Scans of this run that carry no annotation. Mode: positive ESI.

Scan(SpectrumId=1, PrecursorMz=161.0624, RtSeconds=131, ions={112.0200: 9, 118.0217: 8, 125.9941: 8, 129.0461: 9, 133.0950: 8, 139.0493: 9, 141.0422: 8, 143.0694: 20, 148.0424: 8, 161.0634: 100})

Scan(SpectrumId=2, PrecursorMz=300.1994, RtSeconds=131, ions={89.0570: 21, 133.0846: 20, 169.0208: 17, 181.0513: 15, 254.1590: 14, 268.0471: 15, 268.0682: 34, 277.0721: 28, 283.1739: 100, 285.1817: 16})

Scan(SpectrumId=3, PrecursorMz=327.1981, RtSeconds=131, ions={99.0432: 30, 177.1097: 42, 203.0816: 27, 222.9594: 27, 236.0648: 29, 238.0597: 28, 280.1634: 88, 283.1746: 100, 310.1638: 31, 327.1956: 68})

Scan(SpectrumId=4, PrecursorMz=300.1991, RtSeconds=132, ions={89.0591: 20, 133.0840: 28, 161.0658: 10, 177.1101: 10, 178.1160: 10, 185.0781: 14, 268.0692: 19, 277.0653: 11, 283.1749: 100, 284.1799: 13})

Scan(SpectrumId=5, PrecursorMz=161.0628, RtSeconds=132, ions={115.0547: 6, 116.0345: 9, 139.0500: 22, 140.0559: 9, 143.0736: 9, 144.0027: 5, 147.0566: 5, 148.0331: 5, 148.0492: 6, 161.0625: 100})

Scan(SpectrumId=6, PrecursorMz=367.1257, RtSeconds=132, ions={189.0433: 20, 195.0865: 48, 233.0680: 32, 239.1111: 19, 251.0889: 18, 277.0926: 33, 321.1193: 100, 322.1231: 24, 324.1894: 16, 347.1684: 25})

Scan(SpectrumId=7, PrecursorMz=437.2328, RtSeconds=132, ions={203.0731: 10, 227.0554: 9, 249.1109: 15, 251.1190: 11, 253.1574: 9, 291.0926: 9, 321.1220: 13, 322.1241: 11, 391.1310: 9, 437.2341: 100})

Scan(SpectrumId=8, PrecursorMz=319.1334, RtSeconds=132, ions={140.0771: 8, 157.0885: 9, 159.1095: 12, 187.1049: 13, 187.9702: 9, 261.1519: 9, 263.1369: 9, 274.0831: 10, 281.0921: 14, 319.1357: 100})

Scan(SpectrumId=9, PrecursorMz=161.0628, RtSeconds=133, ions={125.0571: 14, 126.0279: 11, 126.0452: 9, 132.1006: 9, 139.0497: 23, 142.0891: 10, 143.0016: 14, 143.0684: 26, 148.0548: 10, 161.0639: 100})

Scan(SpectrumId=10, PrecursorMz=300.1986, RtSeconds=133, ions={133.0860: 28, 137.0575: 27, 147.0303: 15, 161.0686: 14, 195.1209: 16, 268.0657: 19, 281.1418: 14, 283.1762: 100, 284.1714: 19, 300.2008: 16})

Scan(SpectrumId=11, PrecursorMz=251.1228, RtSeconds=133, ions={91.0547: 10, 154.0899: 9, 174.0493: 8, 186.0599: 8, 199.0605: 8, 220.0777: 9, 233.1328: 8, 235.0695: 9, 240.0542: 9, 251.1230: 100})

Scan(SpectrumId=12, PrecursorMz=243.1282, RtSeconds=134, ions={120.1045: 41, 139.0733: 48, 181.0313: 55, 183.0609: 56, 197.1268: 52, 212.1143: 39, 213.0603: 41, 225.1183: 57, 232.0583: 43, 243.1276: 100})

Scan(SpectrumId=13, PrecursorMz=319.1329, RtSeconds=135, ions={151.1062: 49, 159.1101: 77, 185.0840: 48, 186.0817: 49, 188.0744: 57, 201.1152: 100, 209.0808: 80, 248.0697: 56, 261.1265: 69, 279.2380: 51})

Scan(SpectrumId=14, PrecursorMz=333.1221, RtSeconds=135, ions={137.0595: 33, 149.0607: 27, 167.0692: 93, 190.0941: 18, 201.1298: 17, 275.1047: 22, 276.1304: 20, 291.1318: 17, 303.1143: 30, 333.1189: 100})

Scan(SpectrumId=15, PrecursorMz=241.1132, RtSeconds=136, ions={83.0224: 22, 84.0447: 14, 146.0714: 13, 159.0882: 13, 181.0514: 18, 181.0837: 100, 183.0895: 15, 187.0439: 16, 228.0766: 13, 241.1129: 16})

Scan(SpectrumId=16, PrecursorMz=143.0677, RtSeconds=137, ions={83.0841: 28, 84.9550: 49, 97.0661: 54, 115.0795: 31, 117.9808: 30, 125.0594: 100, 125.0905: 32, 125.9843: 49, 126.0592: 53, 143.0713: 33})

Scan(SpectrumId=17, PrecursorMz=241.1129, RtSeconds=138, ions={103.0787: 14, 180.0471: 14, 180.0738: 14, 181.0841: 100, 193.0247: 15, 197.1230: 20, 211.0769: 15, 219.0454: 15, 220.0746: 15, 241.1129: 14})

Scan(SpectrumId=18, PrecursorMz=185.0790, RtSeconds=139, ions={114.0906: 29, 121.0990: 19, 125.0614: 30, 143.9580: 33, 153.0552: 42, 154.0638: 35, 163.0537: 20, 175.0695: 20, 177.0422: 21, 185.0778: 100})

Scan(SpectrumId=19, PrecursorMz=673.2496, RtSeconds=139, ions={185.0777: 24, 195.0877: 100, 197.0941: 16, 281.1000: 18, 313.0593: 12, 318.1294: 16, 326.0587: 13, 333.0425: 14, 349.0888: 12, 498.1405: 13})

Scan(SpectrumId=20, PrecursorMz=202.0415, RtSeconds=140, ions={87.0284: 9, 125.0956: 10, 144.0435: 10, 147.0665: 12, 151.0661: 9, 153.0884: 9, 160.9461: 9, 175.0302: 19, 183.0936: 14, 202.0415: 100})

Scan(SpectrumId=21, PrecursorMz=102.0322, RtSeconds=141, ions={79.0152: 80, 84.9570: 7, 85.0053: 8, 87.9779: 9, 88.0003: 8, 88.0221: 100, 89.0226: 11, 91.0258: 10, 97.0273: 36, 100.0302: 9})

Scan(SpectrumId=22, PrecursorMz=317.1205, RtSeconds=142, ions={167.0695: 29, 182.0566: 35, 194.0563: 100, 197.0807: 71, 209.0801: 85, 221.0773: 25, 227.0930: 28, 235.0951: 25, 263.0915: 30, 281.1035: 62})

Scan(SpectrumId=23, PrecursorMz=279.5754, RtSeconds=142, ions={167.0731: 28, 177.0036: 29, 213.0630: 30, 232.0580: 47, 235.0479: 28, 243.1381: 29, 259.0648: 76, 268.0699: 100, 271.1062: 30, 277.0746: 73})

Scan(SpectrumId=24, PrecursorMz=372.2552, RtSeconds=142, ions={89.0600: 29, 133.0846: 59, 177.1119: 31, 326.1087: 21, 327.2032: 24, 328.2050: 30, 347.1538: 22, 366.1262: 21, 370.1907: 42, 372.2558: 100})

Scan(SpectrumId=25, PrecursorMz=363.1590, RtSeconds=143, ions={153.0909: 4, 165.0906: 4, 167.0676: 6, 190.0994: 4, 217.0705: 4, 241.1501: 4, 277.0735: 4, 305.1597: 8, 346.2103: 7, 363.1628: 100})

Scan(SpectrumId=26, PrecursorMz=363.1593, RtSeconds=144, ions={167.0702: 8, 235.0663: 7, 305.1598: 14, 319.1026: 6, 335.0940: 9, 336.6734: 6, 343.1128: 8, 346.2129: 10, 361.2058: 10, 363.1618: 100})

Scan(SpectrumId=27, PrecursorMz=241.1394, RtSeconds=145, ions={84.9595: 19, 95.0866: 21, 100.0720: 20, 101.0580: 31, 106.0766: 19, 188.1042: 19, 197.1338: 30, 219.0943: 20, 224.0905: 21, 241.1397: 100})

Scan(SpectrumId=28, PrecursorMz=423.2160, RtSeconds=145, ions={202.0338: 14, 209.0730: 17, 239.0838: 18, 318.1328: 15, 320.9469: 14, 347.1650: 16, 347.2170: 14, 361.1750: 17, 421.2532: 18, 423.2213: 100})

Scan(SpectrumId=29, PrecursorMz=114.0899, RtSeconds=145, ions={90.9408: 6, 97.1019: 7, 104.0387: 7, 112.0728: 8, 114.0895: 100})

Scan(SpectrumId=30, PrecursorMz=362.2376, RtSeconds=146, ions={145.0939: 7, 151.0929: 6, 203.0828: 7, 243.0545: 7, 247.0548: 7, 265.1491: 7, 302.1203: 6, 346.2127: 20, 347.1317: 9, 362.2400: 100})

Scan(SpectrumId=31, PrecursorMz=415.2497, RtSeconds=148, ions={89.0593: 23, 133.0854: 39, 177.1098: 36, 221.1418: 17, 227.0827: 21, 293.1420: 15, 348.7616: 16, 371.2265: 18, 413.2055: 20, 415.2533: 100})

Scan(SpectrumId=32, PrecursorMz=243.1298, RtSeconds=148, ions={84.0411: 29, 132.1036: 32, 153.0934: 30, 156.1100: 24, 180.0766: 24, 197.1265: 36, 209.1153: 23, 227.1217: 25, 241.1624: 29, 243.1320: 100})

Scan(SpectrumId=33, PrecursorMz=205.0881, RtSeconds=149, ions={101.0639: 4, 106.0500: 5, 107.0863: 4, 161.0624: 8, 181.0687: 4, 182.1200: 4, 183.0778: 13, 187.0991: 4, 199.1643: 4, 205.0908: 100})

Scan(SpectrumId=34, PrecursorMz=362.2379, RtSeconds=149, ions={90.0660: 4, 91.1059: 4, 107.0834: 4, 196.0616: 4, 210.1218: 4, 297.1937: 4, 307.1816: 4, 342.1807: 4, 360.1956: 5, 362.2401: 100})

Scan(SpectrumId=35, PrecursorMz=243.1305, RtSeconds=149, ions={132.1050: 78, 133.1021: 56, 181.1303: 50, 196.0727: 51, 197.1260: 100, 198.0872: 51, 198.9733: 64, 207.1358: 77, 234.0818: 58, 243.1300: 60})

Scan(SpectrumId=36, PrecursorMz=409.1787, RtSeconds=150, ions={186.0898: 11, 190.0885: 17, 191.0721: 11, 209.0818: 17, 238.1585: 11, 279.7869: 11, 349.1807: 16, 407.1855: 84, 407.2628: 31, 409.1831: 100})

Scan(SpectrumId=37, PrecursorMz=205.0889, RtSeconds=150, ions={95.0847: 13, 123.0855: 8, 126.0413: 8, 139.0558: 9, 141.0904: 16, 161.0652: 14, 183.0754: 9, 187.0966: 10, 195.0420: 9, 205.0889: 100})

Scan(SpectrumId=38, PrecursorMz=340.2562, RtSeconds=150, ions={114.0899: 20, 139.0489: 11, 181.0492: 24, 209.1648: 33, 247.1020: 10, 281.0967: 11, 298.0730: 10, 319.0495: 9, 322.2473: 42, 340.2593: 100})

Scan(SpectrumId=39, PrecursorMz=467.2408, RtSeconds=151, ions={243.0857: 13, 259.8098: 14, 279.1187: 14, 281.1322: 17, 283.1092: 15, 283.1499: 29, 299.1288: 13, 374.4167: 13, 407.1992: 17, 467.2455: 100})

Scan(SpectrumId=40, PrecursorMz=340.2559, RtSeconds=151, ions={113.1036: 25, 114.0908: 22, 181.0502: 31, 184.0674: 24, 209.1614: 100, 226.1897: 27, 227.1746: 37, 239.0564: 26, 322.2502: 91, 323.2510: 57})

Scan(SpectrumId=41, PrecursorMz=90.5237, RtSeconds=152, ions={79.0155: 100, 79.3908: 10, 79.9504: 6, 81.5188: 46, 88.0233: 50, 88.2171: 15, 90.5257: 47})

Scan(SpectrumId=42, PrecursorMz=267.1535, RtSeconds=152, ions={113.1374: 11, 148.0918: 11, 167.1069: 11, 209.0877: 18, 217.0972: 10, 225.1616: 13, 249.1423: 20, 251.1309: 15, 260.1181: 13, 267.1559: 100})

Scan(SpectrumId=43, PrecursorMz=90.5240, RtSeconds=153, ions={79.0158: 65, 79.9931: 22, 87.9985: 21, 88.0216: 100})

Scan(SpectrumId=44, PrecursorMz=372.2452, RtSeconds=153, ions={89.0622: 23, 114.0897: 57, 163.0819: 22, 210.1336: 23, 227.1737: 90, 228.1558: 31, 244.1962: 35, 306.3768: 23, 354.2346: 30, 372.2481: 100})

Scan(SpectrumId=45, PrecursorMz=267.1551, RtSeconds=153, ions={160.1192: 17, 161.0938: 28, 201.1186: 17, 205.1216: 18, 210.0759: 19, 215.0989: 19, 225.0392: 18, 234.0304: 21, 251.1283: 17, 267.1574: 100})

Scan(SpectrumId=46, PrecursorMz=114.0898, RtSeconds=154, ions={97.0629: 9, 114.0896: 100})

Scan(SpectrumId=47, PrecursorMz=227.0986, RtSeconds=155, ions={121.0993: 5, 167.0682: 6, 167.1120: 5, 183.0824: 15, 184.9838: 7, 185.0545: 6, 194.0799: 5, 205.0889: 28, 209.0774: 6, 227.1021: 100})

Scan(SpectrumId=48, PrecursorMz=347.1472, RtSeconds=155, ions={146.0835: 82, 163.1098: 58, 171.0664: 54, 175.0732: 97, 216.1206: 62, 227.0985: 55, 261.8317: 59, 267.1008: 100, 286.0671: 56, 293.1116: 52})

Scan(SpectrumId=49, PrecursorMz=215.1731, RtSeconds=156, ions={95.0847: 10, 99.0394: 9, 114.0901: 100, 115.0919: 10, 131.1174: 16, 154.1229: 9, 164.0209: 6, 183.0372: 6, 199.1082: 6, 215.1738: 59})

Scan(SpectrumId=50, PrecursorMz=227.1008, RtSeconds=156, ions={161.0646: 8, 169.0891: 7, 191.1458: 7, 205.0884: 16, 206.0824: 5, 208.0699: 5, 209.1578: 11, 220.1043: 9, 224.0399: 5, 227.1036: 100})

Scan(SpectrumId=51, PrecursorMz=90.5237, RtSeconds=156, ions={79.0147: 100, 88.0214: 75, 88.0918: 16})

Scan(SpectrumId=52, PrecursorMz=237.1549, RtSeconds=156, ions={127.0196: 10, 162.0413: 11, 169.0315: 10, 189.0116: 10, 197.1277: 10, 202.0594: 10, 216.0718: 10, 225.0599: 10, 229.0912: 10, 237.1566: 100})

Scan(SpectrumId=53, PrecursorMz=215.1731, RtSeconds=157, ions={114.0901: 100, 115.0955: 9, 154.1211: 18, 155.1028: 9, 172.1309: 23, 173.1400: 5, 197.1293: 6, 198.1520: 8, 202.1329: 4, 215.1750: 52})

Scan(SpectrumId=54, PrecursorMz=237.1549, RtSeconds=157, ions={133.0723: 6, 139.0710: 7, 166.0433: 6, 183.0749: 6, 198.0761: 6, 209.0760: 7, 219.0632: 7, 219.0974: 9, 224.0876: 7, 237.1574: 100})

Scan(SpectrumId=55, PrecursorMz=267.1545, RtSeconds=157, ions={99.0493: 12, 149.1325: 12, 164.1254: 11, 178.1429: 12, 237.1602: 18, 245.1380: 12, 249.1183: 19, 249.1522: 16, 250.1152: 22, 267.1573: 100})

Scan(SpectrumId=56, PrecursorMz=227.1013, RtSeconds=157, ions={122.1042: 13, 133.0976: 20, 171.0480: 15, 181.1143: 13, 188.0661: 13, 191.1354: 18, 205.0871: 14, 206.0909: 13, 209.1549: 20, 227.1040: 100})

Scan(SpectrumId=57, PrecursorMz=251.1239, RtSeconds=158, ions={86.0952: 26, 164.0592: 15, 193.0587: 26, 193.1188: 18, 204.1270: 16, 207.1065: 16, 211.0663: 24, 233.1207: 25, 235.1672: 15, 251.1219: 100})

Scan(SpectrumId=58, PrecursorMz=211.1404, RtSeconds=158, ions={83.0859: 11, 85.0641: 10, 95.0847: 11, 137.0366: 10, 149.0582: 14, 164.0898: 13, 166.1203: 15, 167.0064: 14, 169.0461: 12, 211.1431: 100})

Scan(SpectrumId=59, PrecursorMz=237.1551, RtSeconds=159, ions={143.9958: 5, 155.0921: 5, 166.0638: 5, 169.9358: 6, 182.0691: 6, 192.9225: 6, 195.0986: 5, 212.1317: 6, 220.1338: 6, 237.1567: 100})

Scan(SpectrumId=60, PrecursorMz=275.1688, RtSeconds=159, ions={120.0797: 18, 154.1248: 30, 155.1256: 19, 172.1326: 99, 173.1292: 26, 195.0875: 14, 197.1279: 43, 215.1379: 100, 216.1431: 19, 266.1322: 14})

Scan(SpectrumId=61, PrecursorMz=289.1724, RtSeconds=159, ions={91.0528: 70, 136.1141: 40, 151.1151: 38, 154.1233: 87, 174.0777: 49, 214.0841: 38, 237.1245: 37, 246.1697: 100, 250.0861: 40, 271.1620: 48})

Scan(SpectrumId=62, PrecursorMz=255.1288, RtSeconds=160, ions={83.0188: 11, 85.0310: 6, 177.1666: 6, 191.1051: 9, 193.0497: 5, 193.1188: 7, 195.0986: 100, 196.0991: 11, 198.0872: 6, 255.1277: 32})

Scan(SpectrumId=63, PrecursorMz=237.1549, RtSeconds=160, ions={114.0919: 23, 139.0613: 17, 160.0435: 18, 164.1254: 17, 189.0954: 33, 191.1336: 20, 213.0505: 19, 219.0991: 22, 221.1305: 17, 237.1561: 100})

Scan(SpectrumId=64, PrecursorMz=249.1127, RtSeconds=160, ions={157.0860: 10, 159.0765: 9, 175.0960: 7, 183.0782: 6, 193.0646: 9, 204.0758: 8, 213.1115: 12, 227.1026: 13, 231.1201: 27, 249.1157: 100})

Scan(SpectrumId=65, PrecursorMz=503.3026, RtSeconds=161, ions={133.0858: 87, 177.1095: 52, 195.0985: 62, 211.0617: 28, 219.0926: 29, 255.1276: 62, 271.1058: 62, 383.1706: 35, 459.2794: 40, 503.3006: 100})

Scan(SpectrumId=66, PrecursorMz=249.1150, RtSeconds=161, ions={157.0861: 15, 159.0773: 7, 185.1126: 7, 213.1121: 33, 214.1156: 7, 227.1035: 15, 231.1249: 18, 233.0699: 7, 233.1438: 7, 249.1148: 100})

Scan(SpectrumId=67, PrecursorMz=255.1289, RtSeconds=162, ions={131.0960: 15, 143.0825: 17, 195.0990: 100, 203.1018: 14, 212.1259: 15, 222.0840: 15, 234.0879: 16, 235.0938: 15, 247.0705: 24, 255.1305: 36})

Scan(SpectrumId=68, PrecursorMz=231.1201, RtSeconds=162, ions={108.0495: 11, 111.0759: 14, 129.0531: 12, 142.0654: 10, 155.1020: 13, 157.0852: 17, 175.0980: 15, 195.1080: 12, 213.1106: 46, 231.1225: 100})

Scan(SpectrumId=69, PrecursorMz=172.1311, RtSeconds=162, ions={93.0693: 22, 106.0316: 20, 137.0575: 22, 148.0564: 22, 150.0130: 34, 151.0745: 22, 154.1255: 32, 162.0539: 38, 163.0410: 23, 172.1306: 100})

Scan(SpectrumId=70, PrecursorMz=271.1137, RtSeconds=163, ions={99.0790: 5, 109.1009: 5, 157.0913: 5, 173.1262: 6, 176.0399: 5, 187.0439: 6, 189.0417: 8, 227.1427: 5, 260.1210: 5, 271.1169: 100})

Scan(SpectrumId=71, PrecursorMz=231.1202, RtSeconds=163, ions={83.0859: 11, 111.0811: 11, 117.1220: 11, 157.0861: 27, 162.0535: 26, 167.1105: 11, 185.1199: 16, 213.1129: 16, 221.0915: 11, 231.1229: 100})

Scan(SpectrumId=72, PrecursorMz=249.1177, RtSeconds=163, ions={111.0793: 41, 114.0917: 27, 157.0884: 37, 175.0945: 30, 185.1124: 29, 206.1252: 20, 213.1117: 75, 214.1147: 21, 231.0589: 18, 231.1226: 100})

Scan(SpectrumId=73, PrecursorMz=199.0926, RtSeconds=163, ions={83.0641: 14, 113.0230: 14, 114.9716: 15, 140.0797: 13, 151.0679: 13, 158.0506: 13, 176.9759: 13, 183.1045: 17, 189.0280: 14, 199.0953: 100})

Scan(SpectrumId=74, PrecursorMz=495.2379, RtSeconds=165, ions={251.0784: 12, 265.1146: 13, 267.1548: 16, 294.0286: 11, 321.1289: 15, 322.1247: 13, 323.1444: 30, 493.2489: 16, 493.2934: 14, 495.2381: 100})

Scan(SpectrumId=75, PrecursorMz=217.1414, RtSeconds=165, ions={143.1087: 22, 183.0668: 24, 186.0734: 22, 189.0892: 21, 196.0895: 21, 196.1843: 21, 204.0823: 47, 205.0868: 21, 213.0430: 22, 217.1427: 100})

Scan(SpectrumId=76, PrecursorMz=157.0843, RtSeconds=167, ions={83.0850: 90, 95.0846: 30, 97.9904: 30, 110.0676: 35, 111.0800: 50, 111.1183: 28, 129.0868: 29, 130.1020: 31, 145.0700: 28, 157.0806: 100})

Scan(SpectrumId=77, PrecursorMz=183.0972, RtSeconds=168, ions={99.9685: 11, 126.0502: 11, 136.0760: 12, 139.0546: 14, 142.9516: 11, 155.9782: 12, 159.9692: 21, 170.0577: 11, 172.0849: 13, 183.0998: 100})

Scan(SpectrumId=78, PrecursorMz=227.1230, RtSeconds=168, ions={81.0700: 12, 114.0906: 46, 123.0775: 17, 127.1116: 26, 155.0697: 11, 163.1111: 12, 166.0150: 12, 209.1541: 42, 221.0856: 12, 227.1250: 100})

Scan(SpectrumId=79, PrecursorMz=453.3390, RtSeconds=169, ions={199.0591: 6, 209.1650: 26, 228.1595: 14, 322.2470: 25, 323.2520: 12, 340.2602: 12, 435.3333: 32, 436.3388: 11, 451.2531: 12, 453.3439: 100})

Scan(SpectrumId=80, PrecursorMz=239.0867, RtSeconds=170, ions={85.1027: 14, 120.0796: 36, 130.1044: 15, 162.0515: 14, 200.0867: 15, 207.0921: 16, 209.0731: 14, 223.0966: 14, 228.1337: 15, 239.0892: 100})

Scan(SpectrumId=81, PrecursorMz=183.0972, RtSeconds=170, ions={97.9668: 38, 108.0309: 27, 121.1056: 24, 137.0599: 26, 141.9587: 37, 151.0808: 24, 155.0706: 54, 172.0543: 24, 172.0751: 24, 183.0982: 100})

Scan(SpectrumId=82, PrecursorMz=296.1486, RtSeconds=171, ions={89.0593: 9, 108.0867: 6, 113.9728: 7, 125.0511: 7, 142.0914: 8, 177.1164: 6, 201.1069: 7, 221.1387: 7, 237.1072: 9, 296.1509: 100})

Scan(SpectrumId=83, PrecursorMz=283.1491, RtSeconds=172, ions={114.0897: 34, 123.0404: 39, 144.0745: 61, 166.0868: 42, 170.0602: 27, 224.0874: 25, 254.1371: 25, 265.1467: 49, 267.1673: 38, 283.1495: 100})

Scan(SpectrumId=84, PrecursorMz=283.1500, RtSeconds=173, ions={85.0659: 28, 96.0770: 20, 98.9780: 20, 123.0405: 64, 161.1010: 24, 205.1198: 28, 225.1117: 42, 241.0729: 36, 267.1652: 34, 283.1490: 100})

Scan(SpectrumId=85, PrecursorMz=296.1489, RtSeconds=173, ions={89.0565: 41, 167.0696: 19, 177.0660: 18, 216.1742: 17, 223.0723: 27, 233.0986: 18, 237.0891: 20, 274.1693: 17, 288.1273: 17, 296.1486: 100})

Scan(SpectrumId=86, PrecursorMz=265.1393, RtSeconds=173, ions={133.1055: 9, 154.0381: 9, 167.0630: 12, 189.1320: 9, 201.0168: 13, 226.0912: 8, 249.1114: 14, 250.9902: 9, 252.1171: 11, 265.1408: 100})

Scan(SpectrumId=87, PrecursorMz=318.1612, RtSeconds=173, ions={84.0435: 77, 101.0600: 61, 182.0530: 100, 211.0577: 60, 230.0737: 61, 233.0812: 59, 280.0898: 61, 282.1521: 67, 298.0626: 70, 312.1878: 75})

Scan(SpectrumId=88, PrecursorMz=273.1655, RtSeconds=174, ions={89.0603: 6, 133.0770: 6, 136.0714: 7, 152.1051: 6, 202.0849: 6, 211.1763: 6, 249.1194: 9, 262.0732: 7, 263.0776: 11, 273.1683: 100})

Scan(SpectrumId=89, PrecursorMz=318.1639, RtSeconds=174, ions={89.0581: 6, 108.0578: 6, 122.0625: 10, 133.0827: 13, 163.0614: 6, 177.1147: 8, 181.0448: 9, 296.0902: 6, 312.1973: 10, 318.1641: 100})

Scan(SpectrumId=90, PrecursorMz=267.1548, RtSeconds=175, ions={161.0913: 2, 163.1148: 2, 166.0946: 3, 167.1093: 3, 171.0403: 2, 204.0742: 2, 249.1118: 15, 249.1438: 4, 255.0551: 3, 267.1562: 100})

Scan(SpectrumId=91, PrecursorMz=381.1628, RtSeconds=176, ions={99.0435: 32, 120.0871: 26, 121.0393: 42, 179.0766: 29, 181.0488: 46, 181.1224: 35, 207.0669: 24, 363.1515: 100, 365.1734: 35, 379.1679: 25})

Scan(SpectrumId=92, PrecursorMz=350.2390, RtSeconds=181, ions={89.0579: 5, 144.0750: 3, 166.0885: 3, 185.0783: 6, 188.0985: 6, 203.0891: 4, 291.1013: 4, 331.1366: 9, 348.2364: 10, 350.2422: 100})

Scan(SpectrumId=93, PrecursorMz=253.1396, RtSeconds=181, ions={96.0848: 7, 113.0208: 6, 158.0180: 7, 167.1118: 6, 207.1464: 9, 213.0747: 8, 235.0938: 7, 235.1427: 23, 242.0811: 6, 253.1400: 100})

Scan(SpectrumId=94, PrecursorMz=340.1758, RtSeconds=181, ions={89.0583: 17, 114.0919: 14, 133.0850: 19, 147.1147: 8, 155.0992: 19, 173.1131: 8, 177.1120: 16, 181.0474: 12, 223.0916: 8, 340.1757: 100})

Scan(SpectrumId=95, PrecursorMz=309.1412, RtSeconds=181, ions={139.0489: 8, 181.0493: 4, 222.9151: 4, 234.0239: 4, 245.0848: 3, 265.1500: 4, 273.1282: 3, 291.1363: 13, 307.1467: 6, 309.1443: 100})

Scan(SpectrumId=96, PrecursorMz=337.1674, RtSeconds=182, ions={114.0855: 20, 143.1137: 26, 144.0769: 25, 207.0891: 19, 278.1644: 21, 293.0839: 22, 302.1480: 18, 305.0829: 19, 319.1656: 30, 337.1636: 100})

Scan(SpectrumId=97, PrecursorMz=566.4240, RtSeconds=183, ions={209.1623: 31, 285.1300: 28, 301.0926: 32, 305.1358: 21, 307.1511: 32, 309.1493: 25, 548.4153: 36, 549.4229: 21, 564.2397: 21, 566.4273: 100})

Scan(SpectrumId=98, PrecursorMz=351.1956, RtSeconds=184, ions={89.0594: 36, 133.0846: 66, 134.0936: 40, 144.0763: 48, 188.1036: 90, 210.1153: 45, 310.0868: 100, 319.1062: 46, 332.1422: 38, 349.1840: 40})

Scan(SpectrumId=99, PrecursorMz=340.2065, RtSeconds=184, ions={89.0591: 100, 114.0884: 46, 124.0782: 56, 133.0830: 91, 177.1170: 50, 227.0532: 78, 245.0724: 69, 263.1305: 46, 265.0844: 41, 279.1565: 66})

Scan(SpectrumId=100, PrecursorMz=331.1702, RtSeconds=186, ions={127.1093: 4, 140.9857: 4, 167.0720: 6, 253.1451: 8, 267.1513: 5, 273.1655: 6, 310.0882: 14, 312.1303: 6, 329.1570: 6, 331.1732: 100})

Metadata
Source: Homo sapiens
MS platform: maXis
Study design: Molecular traces left on hands and phones were sampled from volunteers, repeated 4 months after a first collection. The study asks how stable personal skin and lifestyle chemistry is on hands and phones over time.
Sample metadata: material: hand skin swab; extract: ethanol-water (1:1); method: maXis Impact, ESI positive; time: 4 months after first collection (Time2)
Title: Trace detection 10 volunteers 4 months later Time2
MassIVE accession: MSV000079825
